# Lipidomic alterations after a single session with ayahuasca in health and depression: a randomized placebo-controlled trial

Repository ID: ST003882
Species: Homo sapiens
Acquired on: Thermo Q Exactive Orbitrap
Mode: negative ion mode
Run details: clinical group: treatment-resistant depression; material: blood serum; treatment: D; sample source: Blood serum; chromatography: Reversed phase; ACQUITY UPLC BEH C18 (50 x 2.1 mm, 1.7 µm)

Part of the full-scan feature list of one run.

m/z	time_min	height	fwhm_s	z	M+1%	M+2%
534.821	10.58	2.2e5	19	-	-	-
408.870	10.59	3.9e5	42	-	-	-
413.222	10.59	2.7e5	8	-	-	-
713.301	10.59	2.5e5	13	-	-	-
437.026	10.59	2.3e5	18	-	-	-
360.977	10.60	4.5e5	38	-	-	-
276.943	10.60	4.4e5	34	-	-	-
841.579	10.60	3.1e5	8	-	-	-
447.334	10.60	2.5e5	12	-	-	-
671.296	10.60	1.8e5	5	-	-	-
238.990	10.61	4.4e5	40	-	-	-
418.968	10.61	3.2e5	46	-	-	-
319.034	10.61	2.8e5	12	-	-	-
276.959	10.61	2.6e5	7	-	-	-
375.203	10.61	2.4e5	7	-	-	-
465.575	10.61	1.7e5	7	-	-	-
516.936	10.63	4.5e5	47	-	-	-
568.354	10.63	4.3e5	21	-	-	-
620.298	10.63	4.2e5	23	-	-	-
675.521	10.63	3.8e5	6	-	-	-
688.312	10.63	3.5e5	34	-	-	-
727.283	10.63	3.3e5	6	-	-	-
807.335	10.63	3.0e5	9	-	-	-
545.458	10.63	2.9e5	5	-	-	-
612.367	10.63	2.7e5	16	-	-	-
416.942	10.63	2.7e5	23	-	-	-
449.098	10.63	2.4e5	11	-	-	-
216.989	10.63	2.3e5	26	-	-	-
301.129	10.63	2.3e5	14	-	-	-
229.108	10.63	2.0e5	4	-	-	-
135.045	10.63	1.8e5	5	-	-	-
300.913	10.63	1.8e5	5	-	-	-
141.011	10.64	4.5e5	11	-	-	-
750.305	10.64	3.6e5	21	-	-	-
336.952	10.64	3.4e5	36	-	-	-
271.119	10.64	2.9e5	7	-	-	-
314.874	10.64	2.5e5	24	-	-	-
418.955	10.64	2.4e5	24	-	-	-
301.166	10.64	2.4e5	13	-	-	-
768.316	10.64	2.4e5	5	-	-	-
494.900	10.65	4.2e5	38	-	-	-
412.951	10.65	4.0e5	35	-	-	-
608.455	10.65	3.3e5	5	-	-	-
350.850	10.65	3.0e5	29	-	-	-
373.011	10.65	2.9e5	8	-	-	-
876.302	10.65	2.4e5	4	-	-	-
661.526	10.65	2.4e5	8	-	-	-
581.435	10.66	4.2e5	4	-	-	-
372.887	10.66	3.3e5	36	-	-	-
183.033	10.66	3.2e5	44	-	-	-
684.598	10.66	2.9e5	40	-	-	-
389.182	10.66	2.5e5	16	-	-	-
141.062	10.66	2.3e5	52	-	-	-
302.999	10.67	3.5e5	62	-	-	-
751.307	10.67	2.8e5	7	-	-	-
709.345	10.67	2.6e5	3	-	-	-
334.939	10.67	2.6e5	26	-	-	-
204.000	10.67	2.3e5	27	-	-	-
440.950	10.67	2.2e5	21	-	-	-
257.052	10.67	2.1e5	14	-	-	-
445.244	10.67	1.9e5	4	-	-	-
511.331	10.68	3.3e5	16	-	-	-
670.575	10.68	3.3e5	28	-	-	-
483.002	10.68	2.7e5	25	-	-	-
101.061	10.68	2.5e5	19	-	-	-
431.030	10.68	2.2e5	5	-	-	-
630.343	10.70	4.0e5	19	-	-	-
428.916	10.70	3.8e5	44	-	-	-
844.511	10.70	3.8e5	6	-	-	-
769.368	10.70	3.6e5	12	-	-	-
643.556	10.70	3.4e5	20	-	-	-
353.929	10.70	2.9e5	14	-	-	-
484.313	10.70	2.6e5	16	-	-	-
361.187	10.70	2.5e5	16	-	-	-
203.030	10.70	2.3e5	11	-	-	-
469.312	10.70	1.8e5	10	-	-	-
551.363	10.71	5.0e5	19	-	-	-
216.994	10.71	4.8e5	81	-	-	-
567.379	10.71	3.6e5	26	-	-	-
365.032	10.71	3.0e5	41	-	-	-
360.017	10.71	2.6e5	18	-	-	-
198.976	10.71	2.6e5	21	-	-	-
216.918	10.71	2.5e5	41	-	-	-
689.310	10.71	2.5e5	10	-	-	-
487.291	10.71	2.5e5	6	-	-	-
168.020	10.71	2.2e5	10	-	-	-
269.013	10.71	2.2e5	11	-	-	-
178.978	10.71	1.9e5	4	-	-	-
141.024	10.71	1.9e5	6	-	-	-
549.526	10.72	3.7e5	24	-	-	-
478.934	10.72	3.7e5	48	-	-	-
597.350	10.72	3.1e5	4	-	-	-
271.228	10.72	2.5e5	6	-	-	-
563.276	10.72	2.1e5	9	-	-	-
356.975	10.73	4.8e5	35	-	-	-
705.676	10.73	3.5e5	16	-	-	-
510.919	10.73	3.2e5	43	-	-	-
492.963	10.73	3.2e5	22	-	-	-
275.972	10.73	2.5e5	6	-	-	-
354.926	10.73	2.2e5	5	-	-	-
438.979	10.73	2.1e5	9	-	-	-
561.327	10.73	2.1e5	5	-	-	-
873.303	10.74	4.8e5	21	1	80	80
818.592	10.74	3.9e5	32	-	-	-
375.895	10.74	3.5e5	37	-	-	-
396.983	10.74	3.1e5	48	-	-	-
464.016	10.76	3.1e5	36	-	-	-
156.999	10.76	2.7e5	21	-	-	-
217.017	10.76	1.9e5	11	-	-	-
653.493	10.77	3.4e5	5	-	-	-
224.023	10.77	3.1e5	28	-	-	-
556.857	10.77	3.0e5	37	-	-	-
592.922	10.77	2.6e5	11	-	-	-
761.703	10.77	2.3e5	11	-	-	-
174.993	10.77	1.9e5	5	-	-	-
416.976	10.78	4.0e5	34	-	-	-
358.962	10.78	2.5e5	5	-	-	-
484.313	10.78	2.4e5	9	-	-	-
598.939	10.78	2.3e5	19	-	-	-
396.393	10.78	2.0e5	4	-	-	-
380.033	10.79	4.2e5	16	-	-	-
421.204	10.79	3.1e5	11	-	-	-
228.045	10.79	2.8e5	9	-	-	-
375.294	10.79	2.8e5	4	-	-	-
217.088	10.79	2.5e5	68	-	-	-
228.205	10.79	2.3e5	4	-	-	-
373.011	10.79	2.3e5	17	-	-	-
254.907	10.79	2.2e5	13	-	-	-
491.247	10.79	2.1e5	7	-	-	-
448.997	10.80	4.8e5	44	-	-	-
351.221	10.80	4.2e5	81	-	-	-
459.261	10.80	3.1e5	12	-	-	-
334.993	10.80	3.0e5	29	-	-	-
125.043	10.80	2.5e5	64	-	-	-
419.229	10.80	2.4e5	6	-	-	-
661.526	10.80	1.9e5	7	-	-	-
186.114	10.80	1.8e5	6	-	-	-
141.012	10.82	4.7e5	16	-	-	-
729.588	10.82	4.2e5	4	-	-	-
574.966	10.82	4.2e5	58	-	-	-
253.218	10.82	2.5e5	18	-	-	-
347.171	10.82	2.0e5	4	-	-	-
813.336	10.82	2.0e5	9	-	-	-
418.955	10.83	1.7e5	4	-	-	-
819.595	10.84	1.9e5	9	-	-	-
315.181	10.84	1.8e5	4	-	-	-
820.512	10.85	2.4e5	5	-	-	-
456.935	10.85	2.2e5	22	-	-	-
397.931	10.85	2.2e5	6	-	-	-
353.929	10.85	2.1e5	6	-	-	-
202.030	10.86	3.3e5	5	-	-	-
242.176	10.86	3.1e5	25	-	-	-
605.464	10.86	2.9e5	10	-	-	-
216.989	10.86	2.4e5	21	-	-	-
328.959	10.86	2.2e5	9	-	-	-
623.574	10.88	4.2e5	5	-	-	-
494.503	10.88	2.5e5	8	-	-	-
141.011	10.89	4.2e5	8	-	-	-
242.221	10.89	3.5e5	39	-	-	-
280.979	10.89	2.9e5	7	-	-	-
459.328	10.89	2.9e5	44	-	-	-
305.161	10.89	2.4e5	17	-	-	-
561.327	10.89	2.4e5	4	-	-	-
217.017	10.89	2.2e5	6	-	-	-
764.524	10.90	3.7e5	9	-	-	-
531.284	10.90	3.5e5	34	-	-	-
759.404	10.90	3.4e5	19	-	-	-
689.558	10.90	3.2e5	45	-	-	-
747.723	10.90	3.0e5	9	-	-	-
301.011	10.90	2.7e5	17	-	-	-
275.027	10.91	2.5e5	34	-	-	-
429.213	10.91	2.3e5	8	-	-	-
478.986	10.91	2.2e5	13	-	-	-
492.963	10.91	2.1e5	4	-	-	-
200.174	10.92	2.3e5	6	-	-	-
150.002	10.92	2.2e5	11	-	-	-
203.983	10.92	2.1e5	13	-	-	-
194.989	10.92	2.1e5	9	-	-	-
206.995	10.92	2.1e5	10	-	-	-
309.174	10.92	2.1e5	4	-	-	-
224.993	10.92	1.8e5	7	-	-	-
529.463	10.94	4.3e5	4	-	-	-
457.999	10.94	3.8e5	49	-	-	-
168.914	10.94	2.2e5	15	-	-	-
791.751	10.94	2.0e5	9	-	-	-
327.145	10.94	1.9e5	9	-	-	-
202.997	10.95	3.2e5	28	-	-	-
225.113	10.95	2.5e5	6	-	-	-
204.000	10.96	1.8e5	4	-	-	-
297.008	10.97	3.2e5	52	-	-	-
216.918	10.97	2.2e5	14	-	-	-
745.709	10.97	1.8e5	4	-	-	-
257.103	10.98	3.7e5	28	-	-	-
405.213	10.98	1.9e5	7	-	-	-
949.855	11.00	4.4e5	6	-	-	-
437.437	11.00	3.8e5	17	-	-	-
925.810	11.00	2.4e5	6	-	-	-
485.309	11.00	2.4e5	6	-	-	-
229.144	11.00	1.9e5	6	-	-	-
457.245	11.00	1.7e5	7	-	-	-
654.580	11.01	4.8e5	6	-	-	-
682.591	11.01	3.8e5	4	-	-	-
627.560	11.01	3.5e5	4	-	-	-
487.291	11.01	2.4e5	8	-	-	-
610.388	11.02	4.4e5	22	-	-	-
141.011	11.02	3.6e5	13	-	-	-
549.365	11.02	2.5e5	3	-	-	-
377.967	11.02	2.4e5	8	-	-	-
772.529	11.03	4.7e5	8	-	-	-
621.002	11.03	2.9e5	65	-	-	-
358.962	11.03	2.9e5	79	-	-	-
603.252	11.03	2.5e5	17	-	-	-
215.165	11.03	2.1e5	6	-	-	-
914.560	11.05	4.1e5	12	-	-	-
172.143	11.05	2.2e5	23	-	-	-
252.979	11.05	2.1e5	11	-	-	-
440.949	11.05	2.1e5	6	-	-	-
351.252	11.05	2.0e5	11	-	-	-
755.544	11.06	4.0e5	6	-	-	-
651.247	11.06	3.0e5	9	-	-	-
789.771	11.06	2.7e5	8	-	-	-
660.554	11.06	2.2e5	7	-	-	-
951.564	11.06	1.9e5	6	-	-	-
257.052	11.07	2.6e5	19	-	-	-
227.129	11.07	2.6e5	4	-	-	-
353.137	11.07	2.0e5	6	-	-	-
204.000	11.07	1.8e5	6	-	-	-
877.531	11.08	3.3e5	14	-	-	-
489.271	11.08	3.0e5	5	-	-	-
416.942	11.08	2.7e5	10	-	-	-
615.270	11.08	2.2e5	14	-	-	-
1003.553	11.09	4.4e5	17	-	-	-
853.538	11.09	1.9e5	4	-	-	-
708.653	11.10	3.6e5	4	-	-	-
285.026	11.10	2.9e5	32	-	-	-
837.560	11.10	2.9e5	8	-	-	-
151.040	11.10	2.5e5	28	-	-	-
389.219	11.10	2.4e5	12	-	-	-
213.016	11.10	2.0e5	12	-	-	-
419.265	11.10	1.8e5	7	-	-	-
839.575	11.13	4.8e5	16	-	-	-
1004.555	11.13	4.6e5	13	-	-	-
776.576	11.13	2.8e5	3	-	-	-
889.513	11.13	2.8e5	9	-	-	-
795.569	11.14	4.2e5	14	-	-	-
280.979	11.14	3.6e5	88	-	-	-
702.597	11.14	2.8e5	11	-	-	-
248.080	11.14	2.6e5	12	-	-	-
224.023	11.14	2.5e5	32	-	-	-
419.229	11.14	2.5e5	14	-	-	-
224.993	11.14	2.3e5	9	-	-	-
379.198	11.14	2.2e5	6	-	-	-
561.327	11.14	1.9e5	6	-	-	-
217.014	11.15	4.7e5	13	-	-	-
399.203	11.15	2.3e5	7	-	-	-
153.092	11.15	2.1e5	8	-	-	-
517.301	11.15	2.0e5	3	-	-	-
879.531	11.15	2.0e5	9	-	-	-
144.111	11.15	1.9e5	6	-	-	-
909.564	11.16	3.1e5	19	-	-	-
868.609	11.16	2.5e5	18	-	-	-
764.524	11.16	2.0e5	5	-	-	-
701.595	11.18	4.2e5	22	-	-	-
875.572	11.18	4.0e5	12	-	-	-
241.181	11.18	2.5e5	9	-	-	-
264.161	11.18	2.3e5	6	-	-	-
926.581	11.19	3.7e5	16	-	-	-
473.240	11.19	2.3e5	9	-	-	-
831.818	11.19	2.1e5	7	-	-	-
102.850	11.19	1.6e5	11	-	-	-
1005.556	11.20	2.8e5	7	-	-	-
141.062	11.20	2.1e5	13	-	-	-
1076.594	11.21	3.3e5	7	-	-	-
1075.592	11.21	2.6e5	11	-	-	-
385.188	11.21	2.5e5	7	-	-	-
748.585	11.23	2.9e5	8	-	-	-
375.239	11.23	2.6e5	7	-	-	-
872.595	11.23	2.5e5	9	-	-	-
919.569	11.23	2.3e5	7	-	-	-
416.976	11.23	2.0e5	9	-	-	-
925.578	11.24	3.9e5	16	-	-	-
963.551	11.24	3.4e5	11	-	-	-
1003.608	11.24	3.2e5	14	1	78	-
323.221	11.24	2.7e5	27	-	-	-
473.278	11.24	2.7e5	29	-	-	-
988.570	11.24	2.5e5	5	-	-	-
477.326	11.24	2.2e5	4	-	-	-
881.622	11.25	4.2e5	14	1	77	-
747.582	11.25	3.8e5	19	-	-	-
469.030	11.25	3.4e5	56	-	-	-
1007.585	11.25	3.0e5	13	-	-	-
801.807	11.26	4.3e5	9	1	71	-
479.484	11.26	2.5e5	15	-	-	-
336.910	11.26	2.1e5	9	-	-	-
487.291	11.26	2.1e5	6	-	-	-
418.913	11.26	2.0e5	11	-	-	-
485.309	11.26	1.8e5	5	-	-	-
717.590	11.27	4.3e5	21	-	-	-
871.593	11.27	3.5e5	13	-	-	-
800.557	11.27	3.0e5	11	-	-	-
257.213	11.27	2.6e5	9	-	-	-
669.296	11.27	2.4e5	14	-	-	-
898.611	11.27	2.2e5	10	-	-	-
422.302	11.27	2.0e5	6	-	-	-
804.516	11.28	4.7e5	10	-	-	-
980.605	11.28	4.4e5	12	1	57	-
873.588	11.28	3.8e5	6	-	-	-
287.045	11.28	2.8e5	63	-	-	-
1113.569	11.28	2.7e5	9	-	-	-
341.233	11.28	2.6e5	4	-	-	-
1111.570	11.28	2.6e5	11	-	-	-
425.328	11.30	2.0e5	12	-	-	-
782.591	11.31	3.4e5	16	-	-	-
775.673	11.32	3.0e5	8	-	-	-
345.192	11.32	2.9e5	14	-	-	-
327.145	11.32	2.9e5	9	-	-	-
464.016	11.32	2.6e5	25	-	-	-
964.551	11.32	2.4e5	7	-	-	-
477.271	11.32	2.3e5	6	-	-	-
101.061	11.32	2.2e5	17	-	-	-
253.143	11.32	2.1e5	4	-	-	-
555.303	11.32	1.9e5	9	-	-	-
799.554	11.33	4.6e5	25	-	-	-
264.161	11.33	1.9e5	19	-	-	-
102.851	11.33	1.8e5	7	-	-	-
849.632	11.34	4.5e5	17	1	76	-
699.615	11.34	4.2e5	21	-	-	-
228.045	11.34	2.4e5	14	-	-	-
495.443	11.34	2.0e5	7	-	-	-
843.854	11.36	3.3e5	9	1	67	-
198.976	11.36	2.7e5	20	-	-	-
487.291	11.36	2.3e5	10	-	-	-
457.999	11.36	2.1e5	14	-	-	-
327.218	11.36	1.9e5	15	-	-	-
423.179	11.36	1.8e5	9	-	-	-
215.010	11.36	1.7e5	7	-	-	-
806.619	11.37	4.6e5	15	-	-	-
465.987	11.37	2.8e5	27	-	-	-
257.052	11.37	2.6e5	27	-	-	-
170.911	11.37	2.3e5	22	-	-	-
447.224	11.37	2.1e5	7	-	-	-
977.923	11.37	2.0e5	15	-	-	-
243.087	11.37	1.9e5	17	-	-	-
362.982	11.38	3.3e5	110	-	-	-
521.530	11.38	3.0e5	9	-	-	-
885.901	11.38	2.7e5	8	-	-	-
397.332	11.38	2.3e5	14	-	-	-
199.053	11.38	2.2e5	14	-	-	-
301.202	11.38	2.1e5	9	-	-	-
523.256	11.38	2.0e5	4	-	-	-
216.917	11.38	1.9e5	11	-	-	-
501.271	11.38	1.8e5	8	-	-	-
306.027	11.39	2.9e5	68	-	-	-
379.198	11.39	2.7e5	6	-	-	-
531.283	11.39	2.6e5	63	-	-	-
517.302	11.39	2.6e5	9	-	-	-
517.265	11.39	2.1e5	9	-	-	-
355.285	11.39	1.6e5	4	-	-	-
438.967	11.41	4.2e5	59	-	-	-
847.652	11.41	3.7e5	14	-	-	-
503.287	11.41	3.4e5	27	-	-	-
700.618	11.41	2.6e5	10	-	-	-
369.128	11.41	1.6e5	4	-	-	-
473.239	11.42	2.5e5	9	-	-	-
202.997	11.42	2.3e5	28	-	-	-
574.966	11.42	1.9e5	7	-	-	-
419.240	11.43	2.1e5	9	-	-	-
209.067	11.43	2.0e5	17	-	-	-
535.546	11.44	3.3e5	16	-	-	-
141.061	11.44	1.7e5	6	-	-	-
347.208	11.45	2.1e5	13	-	-	-
494.341	11.45	2.0e5	5	-	-	-
369.192	11.45	2.0e5	10	-	-	-
141.092	11.45	1.6e5	8	-	-	-
217.087	11.45	1.6e5	5	-	-	-
593.277	11.47	2.4e5	15	-	-	-
377.967	11.47	2.3e5	16	-	-	-
208.016	11.47	2.1e5	6	-	-	-
619.300	11.47	2.0e5	15	-	-	-
116.929	11.48	2.2e5	8	-	-	-
549.525	11.48	1.9e5	6	-	-	-
110.976	11.48	1.9e5	6	-	-	-
231.124	11.48	1.6e5	5	-	-	-
378.985	11.48	1.5e5	7	-	-	-
531.318	11.49	2.1e5	23	-	-	-
198.976	11.50	2.3e5	7	-	-	-
165.067	11.50	1.9e5	7	-	-	-
159.103	11.50	1.7e5	10	-	-	-
203.093	11.50	1.5e5	7	-	-	-
703.734	11.51	4.0e5	8	1	60	-
337.205	11.51	2.1e5	8	-	-	-
267.124	11.51	1.6e5	6	-	-	-
140.972	11.51	1.6e5	12	-	-	-
717.749	11.52	4.0e5	7	1	54	-
194.989	11.52	2.4e5	31	-	-	-
341.161	11.52	2.2e5	9	-	-	-
178.978	11.52	1.7e5	6	-	-	-
432.951	11.52	1.6e5	5	-	-	-
355.010	11.54	2.6e5	6	-	-	-
475.175	11.54	2.5e5	11	-	-	-
